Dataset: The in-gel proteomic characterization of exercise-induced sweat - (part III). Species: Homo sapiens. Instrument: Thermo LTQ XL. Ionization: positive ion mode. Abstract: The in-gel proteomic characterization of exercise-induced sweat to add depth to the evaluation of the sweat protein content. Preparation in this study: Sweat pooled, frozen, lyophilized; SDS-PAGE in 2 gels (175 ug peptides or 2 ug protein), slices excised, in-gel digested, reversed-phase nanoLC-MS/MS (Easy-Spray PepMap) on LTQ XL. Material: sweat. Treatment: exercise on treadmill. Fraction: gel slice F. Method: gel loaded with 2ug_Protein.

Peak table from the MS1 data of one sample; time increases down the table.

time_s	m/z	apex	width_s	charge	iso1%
1284	1022.915	7.3e4	30	2	93
1284	571.773	3.2e4	39	-	-
1284	740.110	1.2e4	122	-	-
1284	704.356	7.5e3	102	-	-
1291	536.782	6.3e4	30	2	33
1291	489.276	6.0e4	30	-	-
1291	554.273	5.3e4	22	-	-
1291	1067.545	4.7e4	30	-	-
1291	376.193	4.1e4	22	-	-
1291	1355.587	3.9e4	54	1	82
1291	1072.559	3.5e4	30	-	-
1291	1107.539	3.1e4	38	-	-
1291	542.759	2.9e4	46	-	-
1291	545.267	1.9e4	46	-	-
1291	550.243	1.7e4	30	-	-
1291	830.430	1.6e4	46	-	-
1291	509.110	1.4e4	130	-	-
1291	566.132	9.0e3	61	-	-
1291	560.781	7.6e3	30	-	-
1291	608.339	6.6e3	78	-	-
1299	545.767	4.0e4	30	-	-
1299	868.423	1.0e4	54	-	-
1307	477.464	4.9e4	23	-	-
1307	967.481	4.8e4	23	-	-
1307	780.430	4.7e4	31	-	-
1307	685.815	4.0e4	31	-	-
1307	1014.431	2.6e4	31	-	-
1307	568.272	2.5e4	70	-	-
1307	718.128	1.5e4	101	-	-
1314	594.797	2.4e4	38	-	-
1314	799.380	1.7e4	115	-	-
1314	684.140	7.3e3	45	-	-
1322	865.414	3.9e4	30	-	-
1322	481.737	3.3e4	49	-	-
1322	721.362	3.3e4	38	-	-
1322	673.824	3.0e4	44	-	-
1322	588.114	2.1e4	112	-	-
1322	791.126	1.6e4	53	-	-
1322	500.030	1.3e4	84	-	-
1322	497.103	9.7e3	76	-	-
